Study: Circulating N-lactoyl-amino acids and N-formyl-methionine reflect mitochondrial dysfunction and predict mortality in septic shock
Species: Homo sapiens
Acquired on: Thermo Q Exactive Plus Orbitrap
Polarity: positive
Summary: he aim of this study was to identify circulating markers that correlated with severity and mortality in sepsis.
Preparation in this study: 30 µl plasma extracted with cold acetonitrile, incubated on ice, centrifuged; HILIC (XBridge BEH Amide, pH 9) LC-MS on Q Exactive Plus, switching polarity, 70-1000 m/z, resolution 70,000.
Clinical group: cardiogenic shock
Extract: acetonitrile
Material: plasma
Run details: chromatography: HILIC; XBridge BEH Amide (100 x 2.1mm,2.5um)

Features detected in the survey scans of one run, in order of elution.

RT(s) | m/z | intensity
286 | 821.089 | 5.6e4
286 | 76.039 | 4.9e4
287 | 134.118 | 1.2e6
287 | 118.065 | 8.3e5
287 | 228.010 | 6.9e5
287 | 121.065 | 6.6e5
287 | 183.078 | 5.3e5
287 | 427.023 | 4.0e5
287 | 363.155 | 3.6e5
287 | 220.037 | 3.2e5
287 | 107.049 | 2.9e5
287 | 286.128 | 2.9e5
287 | 137.060 | 2.5e5
287 | 392.113 | 2.5e5
287 | 349.073 | 2.5e5
287 | 103.054 | 2.3e5
287 | 636.087 | 1.9e5
287 | 843.073 | 1.8e5
287 | 413.083 | 1.8e5
287 | 348.068 | 1.8e5
287 | 408.086 | 1.5e5
287 | 164.070 | 1.5e5
287 | 251.196 | 1.4e5
287 | 495.075 | 1.4e5
287 | 638.052 | 1.3e5
287 | 223.107 | 1.3e5
287 | 385.137 | 1.3e5
287 | 646.076 | 1.2e5
287 | 185.004 | 1.2e5
287 | 109.065 | 1.1e5
287 | 77.038 | 1.1e5
287 | 279.134 | 9.8e4
287 | 385.003 | 9.6e4
287 | 614.104 | 9.1e4
287 | 494.078 | 8.8e4
287 | 104.689 | 8.7e4
287 | 323.000 | 8.1e4
287 | 403.171 | 7.2e4
287 | 227.079 | 6.9e4
287 | 115.050 | 6.5e4
287 | 157.080 | 6.3e4
287 | 189.123 | 6.1e4
287 | 387.102 | 6.0e4
287 | 370.051 | 5.6e4
287 | 175.144 | 5.6e4
287 | 157.061 | 5.5e4
288 | 246.095 | 3.4e5
288 | 241.079 | 1.7e5
288 | 103.050 | 1.7e5
288 | 347.095 | 1.3e5
288 | 550.193 | 1.3e5
288 | 201.160 | 1.2e5
288 | 216.027 | 1.1e5
288 | 281.030 | 9.6e4
288 | 579.150 | 9.2e4
288 | 320.197 | 8.9e4
288 | 194.102 | 7.8e4
288 | 339.141 | 6.0e4
288 | 224.095 | 5.5e4
288 | 163.133 | 3.9e4
288 | 197.053 | 3.9e4
289 | 407.075 | 5.8e5
289 | 390.105 | 4.8e5
289 | 408.073 | 3.6e5
289 | 90.091 | 1.9e5
289 | 406.079 | 1.4e5
289 | 144.009 | 1.4e5
289 | 613.095 | 9.2e4
289 | 337.175 | 8.1e4
289 | 383.057 | 7.6e4
289 | 115.087 | 7.1e4
289 | 267.131 | 7.0e4
289 | 198.021 | 6.5e4
289 | 245.124 | 5.6e4
289 | 236.103 | 5.2e4
289 | 133.097 | 4.9e4
291 | 136.043 | 7.9e5
291 | 244.079 | 7.3e5
291 | 169.058 | 5.1e5
291 | 129.066 | 4.9e5
291 | 118.042 | 3.5e5
291 | 162.050 | 3.1e5
291 | 307.096 | 2.4e5
291 | 187.108 | 2.3e5
291 | 159.113 | 2.0e5
291 | 337.109 | 1.7e5
291 | 134.081 | 1.7e5
291 | 170.079 | 1.6e5
291 | 175.071 | 1.4e5
291 | 181.046 | 9.3e4
291 | 360.112 | 7.0e4
291 | 477.213 | 6.9e4
291 | 408.179 | 6.5e4
291 | 89.071 | 5.9e4
291 | 135.081 | 5.4e4
291 | 90.055 | 5.3e4
291 | 237.087 | 5.1e4
292 | 119.084 | 9.3e5
292 | 74.024 | 7.3e5
292 | 420.015 | 6.5e5
